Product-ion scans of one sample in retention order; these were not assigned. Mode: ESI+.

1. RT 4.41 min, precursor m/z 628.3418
**Minor (≤ 10 %)** 215.101, 187.107
**Moderate (10–30 %)** 230.158
**Major (> 30 %)** 229.154

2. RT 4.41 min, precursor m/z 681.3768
**Minor (≤ 10 %)** 316.148, 189.092
**Moderate (10–30 %)** 230.153, 217.081
**Major (> 30 %)** 229.153

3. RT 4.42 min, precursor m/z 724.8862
**Minor (≤ 10 %)** 392.193, 323.170, 231.175, 183.148
**Moderate (10–30 %)** 640.374, 280.132, 229.153, 212.145, 211.144
**Major (> 30 %)** 279.133

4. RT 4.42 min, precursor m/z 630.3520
**Minor (≤ 10 %)** 215.101
**Moderate (10–30 %)** 230.156, 187.106
**Major (> 30 %)** 229.153

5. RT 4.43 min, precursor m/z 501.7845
**Moderate (10–30 %)** 399.199, 286.177, 230.157, 217.130, 155.080, 136.074
**Major (> 30 %)** 383.227, 229.154, 213.157, 185.166

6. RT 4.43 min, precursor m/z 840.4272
**Moderate (10–30 %)** 585.284, 584.291, 351.149, 322.150, 136.071
**Major (> 30 %)** 612.281, 514.214, 513.209, 350.148, 229.151

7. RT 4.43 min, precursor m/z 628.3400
**Minor (≤ 10 %)** 215.101
**Moderate (10–30 %)** 230.155, 187.106
**Major (> 30 %)** 229.153

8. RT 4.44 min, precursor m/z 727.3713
**Minor (≤ 10 %)** 442.195, 393.177, 211.143, 152.064, 132.100
**Moderate (10–30 %)** 725.391, 539.259, 280.136, 229.154
**Major (> 30 %)** 279.133

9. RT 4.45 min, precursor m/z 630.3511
**Minor (≤ 10 %)** 215.102
**Moderate (10–30 %)** 230.158, 187.108
**Major (> 30 %)** 229.154

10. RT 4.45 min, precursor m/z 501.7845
**Moderate (10–30 %)** 286.171, 245.125, 217.131, 213.158, 155.080, 120.079
**Major (> 30 %)** 383.226, 229.152, 185.163, 136.074

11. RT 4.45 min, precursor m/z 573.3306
**Minor (≤ 10 %)** 573.328, 251.141, 244.126, 187.108, 120.081
**Moderate (10–30 %)** 230.155, 201.121
**Major (> 30 %)** 229.153

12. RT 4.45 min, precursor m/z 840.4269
**Moderate (10–30 %)** 613.279, 612.276, 515.220, 514.213, 351.153, 322.155, 235.144
**Major (> 30 %)** 513.210, 350.148, 229.153

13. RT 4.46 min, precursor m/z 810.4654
**Minor (≤ 10 %)** 460.254, 459.255, 362.197, 263.134, 258.106, 215.137
**Moderate (10–30 %)** 361.189, 229.157
**Major (> 30 %)** 360.190

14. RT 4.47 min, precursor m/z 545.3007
**Moderate (10–30 %)** 399.201, 384.231, 286.171, 245.127, 230.154
**Major (> 30 %)** 383.227, 300.189, 229.152, 201.122, 173.126

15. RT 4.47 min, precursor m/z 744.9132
**Minor (≤ 10 %)** 686.397, 607.316, 338.134
**Moderate (10–30 %)** 550.288, 438.202, 409.208, 230.158, 169.133
**Major (> 30 %)** 437.200, 229.153

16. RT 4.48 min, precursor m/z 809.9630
**Minor (≤ 10 %)** 459.263
**Moderate (10–30 %)** 361.195, 263.133
**Major (> 30 %)** 360.189

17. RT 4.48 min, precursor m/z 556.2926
**Moderate (10–30 %)** 405.221, 383.225, 301.197, 300.189, 286.175, 235.144, 174.129
**Major (> 30 %)** 229.154, 201.123, 173.128

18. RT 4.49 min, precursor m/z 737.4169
**Minor (≤ 10 %)** 737.414, 442.298, 439.295, 312.152, 279.137, 245.112, 230.162, 120.081
**Moderate (10–30 %)** 187.144
**Major (> 30 %)** 229.154

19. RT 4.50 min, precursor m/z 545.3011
**Moderate (10–30 %)** 399.202, 384.228, 301.195, 286.174, 245.125
**Major (> 30 %)** 383.226, 300.188, 229.152, 201.121, 173.126

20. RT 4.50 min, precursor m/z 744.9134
**Minor (≤ 10 %)** 686.395, 169.132
**Moderate (10–30 %)** 607.304, 550.287, 438.206, 409.205, 338.132, 230.156
**Major (> 30 %)** 437.201, 229.153

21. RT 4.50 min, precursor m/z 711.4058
**Moderate (10–30 %)** 641.369, 639.344, 496.310, 392.186, 345.188, 231.168, 227.101, 187.108
**Major (> 30 %)** 640.363, 344.180

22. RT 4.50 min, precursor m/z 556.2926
**Moderate (10–30 %)** 399.208, 384.231, 383.238, 235.143, 202.121, 174.130
**Major (> 30 %)** 300.190, 229.154, 201.122, 173.125

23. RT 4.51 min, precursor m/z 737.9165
**Minor (≤ 10 %)** 737.908, 608.299, 429.230, 401.233, 245.110, 197.128
**Moderate (10–30 %)** 230.156, 215.136, 187.140
**Major (> 30 %)** 229.153

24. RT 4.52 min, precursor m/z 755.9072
**Minor (≤ 10 %)** 607.309, 263.134
**Moderate (10–30 %)** 755.899, 550.284, 409.207, 360.191, 230.149, 136.074
**Major (> 30 %)** 437.206, 229.152

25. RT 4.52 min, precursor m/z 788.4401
**Minor (≤ 10 %)** 788.430, 530.279, 439.287, 431.217, 132.105
**Moderate (10–30 %)** 316.185, 230.157, 215.136, 187.143
**Major (> 30 %)** 229.152

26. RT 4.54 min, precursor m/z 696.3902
**Minor (≤ 10 %)** 585.330, 584.332, 455.272, 342.185, 295.141, 246.117
**Moderate (10–30 %)** 583.324, 228.135, 200.138
**Major (> 30 %)** 245.113

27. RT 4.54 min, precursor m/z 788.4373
**Minor (≤ 10 %)** 788.435, 530.277, 439.285, 342.234, 316.189, 200.139
**Moderate (10–30 %)** 230.156, 215.136, 187.139
**Major (> 30 %)** 229.153

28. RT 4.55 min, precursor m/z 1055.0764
**Minor (≤ 10 %)** 1044.596, 1044.094, 904.486, 647.303, 323.147
**Moderate (10–30 %)** 1055.067, 828.443, 246.115
**Major (> 30 %)** 827.437, 245.113

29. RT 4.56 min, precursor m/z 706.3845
**Moderate (10–30 %)** 632.310, 583.315, 306.144, 246.115, 199.141
**Major (> 30 %)** 631.307, 245.114, 228.132, 200.139, 175.106

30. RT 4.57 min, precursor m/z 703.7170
**Minor (≤ 10 %)** 456.268, 229.139
**Moderate (10–30 %)** 631.317, 583.325, 306.144, 246.112, 175.104
**Major (> 30 %)** 245.111, 228.134, 200.137

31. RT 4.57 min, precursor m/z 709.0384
**Minor (≤ 10 %)** 632.313, 326.169, 155.114
**Moderate (10–30 %)** 583.322, 306.143, 228.132, 201.143, 175.106
**Major (> 30 %)** 245.113, 200.137

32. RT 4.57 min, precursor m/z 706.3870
**Moderate (10–30 %)** 633.321, 631.307, 583.332, 306.149, 229.152, 201.143, 175.104
**Major (> 30 %)** 245.110, 228.130, 200.137

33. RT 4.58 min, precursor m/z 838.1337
**Minor (≤ 10 %)** 827.416, 635.336, 584.332, 453.231, 421.156
**Moderate (10–30 %)** 654.352, 653.353, 583.314, 246.115
**Major (> 30 %)** 245.110

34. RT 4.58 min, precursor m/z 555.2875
**Moderate (10–30 %)** 471.218, 326.169, 247.139, 245.126, 227.101, 217.136, 199.105
**Major (> 30 %)** 223.104, 219.144, 120.078

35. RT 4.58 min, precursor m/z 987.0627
**Minor (≤ 10 %)** 829.425, 751.417, 743.313, 583.328, 244.127, 214.124, 120.069
**Moderate (10–30 %)** 455.282
**Major (> 30 %)** 827.428, 245.111

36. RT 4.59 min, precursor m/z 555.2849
**Moderate (10–30 %)** 548.261, 471.219, 326.166, 245.126, 217.131
**Major (> 30 %)** 247.140, 227.098, 223.104, 219.146, 120.078

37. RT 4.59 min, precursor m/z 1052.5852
**Minor (≤ 10 %)** 829.426, 322.141
**Moderate (10–30 %)** 1043.583, 647.315, 588.298, 373.165, 246.114
**Major (> 30 %)** 828.429, 827.422, 245.111

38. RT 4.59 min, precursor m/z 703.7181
**Minor (≤ 10 %)** 584.328, 306.139, 246.114, 201.141, 155.115
**Moderate (10–30 %)** 631.304, 583.320
**Major (> 30 %)** 245.110, 228.131, 200.137

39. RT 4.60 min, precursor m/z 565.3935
**Minor (≤ 10 %)** 547.386, 337.252, 247.145, 246.130, 227.105, 217.135, 175.113
**Moderate (10–30 %)** 219.147, 120.080
**Major (> 30 %)** 565.400

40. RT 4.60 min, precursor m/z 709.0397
**Minor (≤ 10 %)** 633.676, 631.320, 229.150, 211.146
**Moderate (10–30 %)** 246.111, 245.108, 201.143, 175.107
**Major (> 30 %)** 228.131, 200.138

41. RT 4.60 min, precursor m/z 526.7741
**Moderate (10–30 %)** 394.204, 345.176, 316.161, 268.151
**Major (> 30 %)** 344.175, 295.144, 267.143, 227.100, 199.102, 120.079

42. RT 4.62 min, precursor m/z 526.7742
**Moderate (10–30 %)** 345.185
**Major (> 30 %)** 394.211, 344.177, 295.141, 267.146, 229.118, 227.100, 199.108, 187.143, 120.081

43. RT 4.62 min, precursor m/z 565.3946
**Minor (≤ 10 %)** 247.144, 226.155, 223.106, 158.098, 112.089, 85.061
**Moderate (10–30 %)** 227.101, 219.147, 120.079
**Major (> 30 %)** 565.393

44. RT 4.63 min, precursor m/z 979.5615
**Moderate (10–30 %)** 797.455, 700.401, 682.385, 584.316, 245.132, 227.100
**Major (> 30 %)** 699.386, 698.395, 583.327, 244.128

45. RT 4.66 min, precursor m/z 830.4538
**Moderate (10–30 %)** 584.320, 421.208, 326.167
**Major (> 30 %)** 647.307, 583.315, 323.138, 322.139, 228.130, 200.135, 175.105

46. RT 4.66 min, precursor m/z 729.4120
**Moderate (10–30 %)** 584.322, 456.262, 455.256, 345.184, 229.141, 199.105
**Major (> 30 %)** 583.320, 344.178, 228.133, 200.135

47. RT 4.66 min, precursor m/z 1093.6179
**Minor (≤ 10 %)** 1093.603, 865.470, 536.311, 454.233, 346.183, 343.194
**Moderate (10–30 %)** 345.182
**Major (> 30 %)** 927.495, 926.500, 344.179

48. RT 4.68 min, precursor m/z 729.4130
**Minor (≤ 10 %)** 342.180, 325.184, 118.085
**Moderate (10–30 %)** 584.326, 345.179
**Major (> 30 %)** 583.321, 344.179, 228.132, 227.101, 200.136

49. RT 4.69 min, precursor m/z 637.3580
**Minor (≤ 10 %)** 543.283, 455.277, 228.126, 215.100, 213.119, 183.147
**Moderate (10–30 %)** 244.175, 229.151, 187.105
**Major (> 30 %)** 243.167

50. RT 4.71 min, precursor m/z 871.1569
**Moderate (10–30 %)** 682.403, 654.357, 653.361, 583.317, 472.227, 230.153, 229.148, 227.102
**Major (> 30 %)** 345.179, 344.178

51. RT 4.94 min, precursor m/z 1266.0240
**Minor (≤ 10 %)** 707.348, 373.171, 293.131, 279.091
**Moderate (10–30 %)** 828.435, 827.414, 583.317, 455.261, 246.114
**Major (> 30 %)** 245.110

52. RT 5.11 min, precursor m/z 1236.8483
**Minor (≤ 10 %)** 835.534, 832.584, 353.246
**Moderate (10–30 %)** 831.582, 830.579, 814.555, 425.307, 389.266
**Major (> 30 %)** 813.551, 424.303

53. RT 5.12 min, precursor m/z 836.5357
**Minor (≤ 10 %)** 836.543, 448.274, 431.265
**Moderate (10–30 %)** 447.271
**Major (> 30 %)** 430.264, 429.260

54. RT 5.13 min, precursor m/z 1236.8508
**Minor (≤ 10 %)** 835.534, 407.277, 353.248
**Moderate (10–30 %)** 831.581, 814.553, 813.551, 425.308, 389.266
**Major (> 30 %)** 830.577, 424.304

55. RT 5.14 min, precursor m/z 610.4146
**Minor (≤ 10 %)** 336.240
**Moderate (10–30 %)** 390.273, 372.262, 354.248, 335.235, 271.166, 245.152
**Major (> 30 %)** 389.265, 371.253, 353.243

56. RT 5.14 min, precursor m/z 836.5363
**Minor (≤ 10 %)** 448.274, 431.264, 353.247
**Moderate (10–30 %)** 447.269
**Major (> 30 %)** 430.263, 429.259

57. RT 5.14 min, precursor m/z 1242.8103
**Minor (≤ 10 %)** 814.563
**Moderate (10–30 %)** 837.542, 447.269, 430.263, 426.313, 425.310, 424.305
**Major (> 30 %)** 836.541, 835.536, 429.261

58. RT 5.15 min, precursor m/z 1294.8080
**Minor (≤ 10 %)** 893.497, 832.577, 429.259
**Moderate (10–30 %)** 888.544, 837.543, 831.581, 830.580, 424.303
**Major (> 30 %)** 836.537, 835.535

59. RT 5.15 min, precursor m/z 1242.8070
**Moderate (10–30 %)** 837.541, 814.552, 447.271, 430.262, 426.309
**Major (> 30 %)** 836.536, 835.535, 429.259, 425.307, 424.305

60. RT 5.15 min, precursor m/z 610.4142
**Minor (≤ 10 %)** 407.283
**Moderate (10–30 %)** 390.271, 372.258, 354.247, 335.237, 271.164, 245.153
**Major (> 30 %)** 389.266, 371.255, 353.244

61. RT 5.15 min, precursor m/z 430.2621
**Moderate (10–30 %)** 353.245, 226.160, 211.144, 179.105, 173.131, 161.134, 159.115, 143.057, 119.084
**Major (> 30 %)** 430.258

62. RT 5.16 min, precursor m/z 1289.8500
**Minor (≤ 10 %)** 888.531
**Moderate (10–30 %)** 836.537, 832.584, 814.541, 813.546, 425.303
**Major (> 30 %)** 835.531, 831.578, 830.576, 424.303

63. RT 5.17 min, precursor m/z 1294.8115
**Minor (≤ 10 %)** 889.549, 831.595, 830.581, 424.313
**Moderate (10–30 %)** 893.500, 888.546, 837.542, 429.264
**Major (> 30 %)** 836.543, 835.539

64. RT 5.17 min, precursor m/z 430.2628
**Moderate (10–30 %)** 335.228, 201.162, 153.094, 137.090, 133.061, 115.075, 105.067, 97.059
**Major (> 30 %)** 430.263, 353.248

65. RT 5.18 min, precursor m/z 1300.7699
**Moderate (10–30 %)** 896.497, 857.505, 837.548, 835.530, 489.222
**Major (> 30 %)** 895.486, 894.481, 893.490, 836.538, 487.211

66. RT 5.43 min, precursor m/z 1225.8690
**Minor (≤ 10 %)** 800.567, 391.278, 374.272, 355.258
**Moderate (10–30 %)** 819.581, 799.565
**Major (> 30 %)** 818.579, 817.576, 373.269

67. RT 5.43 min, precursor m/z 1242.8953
**Minor (≤ 10 %)** 839.566, 836.620
**Moderate (10–30 %)** 835.617, 819.592, 427.325, 373.273
**Major (> 30 %)** 834.612, 818.589, 817.586, 426.321

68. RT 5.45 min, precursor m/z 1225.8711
**Minor (≤ 10 %)** 800.571, 391.282
**Moderate (10–30 %)** 819.584, 799.567, 374.274, 355.259
**Major (> 30 %)** 818.580, 817.577, 373.270

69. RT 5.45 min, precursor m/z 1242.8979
**Minor (≤ 10 %)** 839.563, 836.617
**Moderate (10–30 %)** 835.610, 819.587, 427.323, 373.272
**Major (> 30 %)** 834.607, 818.584, 817.581, 426.319

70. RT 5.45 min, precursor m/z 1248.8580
**Moderate (10–30 %)** 841.572, 835.612, 819.587, 817.584, 427.321
**Major (> 30 %)** 840.561, 839.561, 818.584, 431.274, 426.318

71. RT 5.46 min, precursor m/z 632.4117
**Minor (≤ 10 %)** 465.250, 447.245, 431.274, 428.768, 428.269
**Moderate (10–30 %)** 374.278, 356.264
**Major (> 30 %)** 373.269, 355.260

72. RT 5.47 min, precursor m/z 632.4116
**Moderate (10–30 %)** 465.253, 431.272, 374.275, 373.272, 356.263
**Major (> 30 %)** 355.262

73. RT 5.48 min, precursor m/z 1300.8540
**Minor (≤ 10 %)** 893.596, 842.568, 484.327
**Moderate (10–30 %)** 897.516, 841.566, 489.235, 431.274
**Major (> 30 %)** 840.572, 839.563

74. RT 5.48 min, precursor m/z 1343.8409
**Minor (≤ 10 %)** 937.539
**Moderate (10–30 %)** 841.562
**Major (> 30 %)** 840.557, 839.557

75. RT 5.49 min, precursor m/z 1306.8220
**Minor (≤ 10 %)** 491.236
**Moderate (10–30 %)** 900.521, 899.511, 841.564, 840.553, 490.233
**Major (> 30 %)** 898.514, 897.513, 839.556, 489.230

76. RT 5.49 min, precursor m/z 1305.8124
**Moderate (10–30 %)** 900.507, 841.563, 491.219, 490.231
**Major (> 30 %)** 899.511, 898.512, 897.516, 840.557, 839.555, 489.227

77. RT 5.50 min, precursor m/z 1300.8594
**Minor (≤ 10 %)** 894.571, 892.570, 489.232, 432.277
**Moderate (10–30 %)** 897.514, 841.586, 431.277
**Major (> 30 %)** 840.561, 839.557

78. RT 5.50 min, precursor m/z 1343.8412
**Minor (≤ 10 %)** 937.543, 842.569, 431.268
**Moderate (10–30 %)** 841.571
**Major (> 30 %)** 840.565, 839.568

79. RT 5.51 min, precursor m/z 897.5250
**Minor (≤ 10 %)** 897.528, 840.556, 492.225, 453.260, 355.258
**Moderate (10–30 %)** 491.233, 490.237, 432.275, 431.266
**Major (> 30 %)** 489.233

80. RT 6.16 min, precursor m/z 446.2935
**Minor (≤ 10 %)** 237.114, 209.134, 205.080, 157.096, 145.100, 115.076, 111.074, 109.099
**Major (> 30 %)** 446.290

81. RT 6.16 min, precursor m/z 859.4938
**Minor (≤ 10 %)** 441.335, 437.191, 423.306, 370.276
**Moderate (10–30 %)** 405.296, 388.289
**Major (> 30 %)** 440.333, 387.286, 369.275

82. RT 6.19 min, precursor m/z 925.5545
**Minor (≤ 10 %)** 506.258, 503.359, 500.246, 446.300
**Moderate (10–30 %)** 923.014, 504.254, 445.292
**Major (> 30 %)** 922.010, 505.244, 503.247

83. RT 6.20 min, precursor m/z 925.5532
**Minor (≤ 10 %)** 924.033, 501.256, 446.294
**Moderate (10–30 %)** 505.250, 504.250, 445.288
**Major (> 30 %)** 923.009, 922.007, 503.250

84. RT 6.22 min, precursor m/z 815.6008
**Minor (≤ 10 %)** 405.294, 371.283, 357.275, 337.250
**Moderate (10–30 %)** 388.291, 370.280
**Major (> 30 %)** 387.287, 369.277

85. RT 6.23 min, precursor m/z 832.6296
**Minor (≤ 10 %)** 441.337, 423.304, 371.289
**Moderate (10–30 %)** 445.293, 440.335, 405.297, 388.291, 370.284
**Major (> 30 %)** 387.287, 369.279

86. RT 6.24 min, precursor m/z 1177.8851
**Minor (≤ 10 %)** 768.584, 393.298
**Moderate (10–30 %)** 787.597, 767.581, 376.291, 358.280
**Major (> 30 %)** 786.595, 785.592, 375.287, 357.277

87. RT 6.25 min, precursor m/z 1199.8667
**Minor (≤ 10 %)** 434.295
**Moderate (10–30 %)** 809.578, 433.290, 416.284
**Major (> 30 %)** 808.575, 807.572, 415.280

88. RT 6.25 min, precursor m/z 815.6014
**Minor (≤ 10 %)** 425.168, 405.290, 359.279, 358.290
**Moderate (10–30 %)** 388.289, 337.247
**Major (> 30 %)** 387.285, 370.278, 369.274, 357.275

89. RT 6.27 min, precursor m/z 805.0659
**Minor (≤ 10 %)** 410.327, 357.278
**Moderate (10–30 %)** 433.292, 416.285
**Major (> 30 %)** 415.281

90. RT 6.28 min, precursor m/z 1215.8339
**Moderate (10–30 %)** 825.540, 432.255
**Major (> 30 %)** 824.541, 823.535, 431.254

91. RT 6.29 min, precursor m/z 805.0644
**Minor (≤ 10 %)** 410.323, 375.286, 358.280
**Moderate (10–30 %)** 433.290, 416.282, 357.277
**Major (> 30 %)** 415.278

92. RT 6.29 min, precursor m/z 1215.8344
**Minor (≤ 10 %)** 432.255
**Moderate (10–30 %)** 825.549
**Major (> 30 %)** 824.536, 823.535, 431.253

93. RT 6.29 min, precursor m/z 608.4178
**Minor (≤ 10 %)** 467.265, 431.243, 359.276, 339.266
**Moderate (10–30 %)** 449.262, 358.278
**Major (> 30 %)** 357.278

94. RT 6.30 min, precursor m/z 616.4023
**Minor (≤ 10 %)** 429.207, 339.274, 223.122, 223.093, 203.178, 181.122, 124.089
**Moderate (10–30 %)** 358.279, 225.071
**Major (> 30 %)** 357.273

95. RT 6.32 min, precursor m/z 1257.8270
**Minor (≤ 10 %)** 867.530
**Moderate (10–30 %)** 866.537, 475.234, 474.238
**Major (> 30 %)** 865.523, 473.236

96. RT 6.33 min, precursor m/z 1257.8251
**Minor (≤ 10 %)** 867.528, 866.531, 476.237
**Moderate (10–30 %)** 865.526, 475.235, 474.240
**Major (> 30 %)** 473.236

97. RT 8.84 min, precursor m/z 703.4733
**Minor (≤ 10 %)** 391.244, 185.074
**Moderate (10–30 %)** 335.218
**Major (> 30 %)** 703.474, 184.073

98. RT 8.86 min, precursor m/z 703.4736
**Minor (≤ 10 %)** 392.242, 336.231, 335.212, 195.096, 185.076, 179.101, 137.054
**Major (> 30 %)** 703.474, 184.071

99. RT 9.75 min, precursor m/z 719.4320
**Moderate (10–30 %)** 330.157, 327.168, 325.160, 271.111, 255.117, 197.078, 137.055
**Major (> 30 %)** 329.154, 327.142, 184.072

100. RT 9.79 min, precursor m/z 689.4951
**Moderate (10–30 %)** 391.246, 335.215, 267.117, 251.122, 209.077, 183.060, 181.081, 137.055, 123.038
**Major (> 30 %)** 689.500

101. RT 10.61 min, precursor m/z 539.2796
**Minor (≤ 10 %)** 284.283
**Moderate (10–30 %)** 299.305, 293.133, 283.281, 281.295, 237.106, 209.076, 177.092, 123.041
**Major (> 30 %)** 282.278

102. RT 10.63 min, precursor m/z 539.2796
**Minor (≤ 10 %)** 539.280, 311.147, 267.121, 145.104
**Moderate (10–30 %)** 299.302, 283.279, 281.293, 279.152, 193.079
**Major (> 30 %)** 282.277

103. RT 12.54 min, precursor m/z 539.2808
**Minor (≤ 10 %)** 311.149, 209.076, 195.098, 183.065, 137.055
**Moderate (10–30 %)** 282.273, 265.270, 252.262, 181.080
**Major (> 30 %)** 264.264

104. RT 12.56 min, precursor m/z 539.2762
**Moderate (10–30 %)** 537.276, 520.500, 309.136, 295.141, 295.110, 282.278, 207.099, 181.083, 123.037
**Major (> 30 %)** 264.266

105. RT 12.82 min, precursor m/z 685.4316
**Moderate (10–30 %)** 351.176, 323.145, 267.120, 223.099, 197.081, 181.080, 165.048, 137.052, 123.040
**Major (> 30 %)** 685.426

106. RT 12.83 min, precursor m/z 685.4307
**Minor (≤ 10 %)** 329.157, 321.131, 281.135, 267.124, 237.106, 209.077, 181.082
**Moderate (10–30 %)** 323.146, 123.040
**Major (> 30 %)** 685.435

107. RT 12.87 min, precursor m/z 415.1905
**Moderate (10–30 %)** 283.112, 223.094, 197.076, 193.084, 137.054
**Major (> 30 %)** 413.282, 255.117, 209.075, 181.081, 123.040

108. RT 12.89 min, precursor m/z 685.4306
**Minor (≤ 10 %)** 255.116, 253.101, 251.128, 237.108, 197.077, 195.096, 194.085, 137.054, 123.041
**Major (> 30 %)** 685.429

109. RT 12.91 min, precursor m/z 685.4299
**Minor (≤ 10 %)** 381.189, 353.156, 329.150, 253.133, 195.096, 193.081, 137.051, 123.040, 104.992
**Major (> 30 %)** 685.428

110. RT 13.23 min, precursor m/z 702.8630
**Minor (≤ 10 %)** 227.946, 137.055, 90.973
**Moderate (10–30 %)** 362.923, 184.073, 158.960
**Major (> 30 %)** 226.949

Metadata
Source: Mus musculus
Instrument: maXis
Preparation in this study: Fecal cultures exposed to bile acid conjugates, extracted, and analysed by LC-MS/MS on a Bruker maXis qTOF.
Material: fecal culture
Dose: 50 uM
Treatment: Tyr-conjugated bile acid
Method: LC-MS maXis
Dataset: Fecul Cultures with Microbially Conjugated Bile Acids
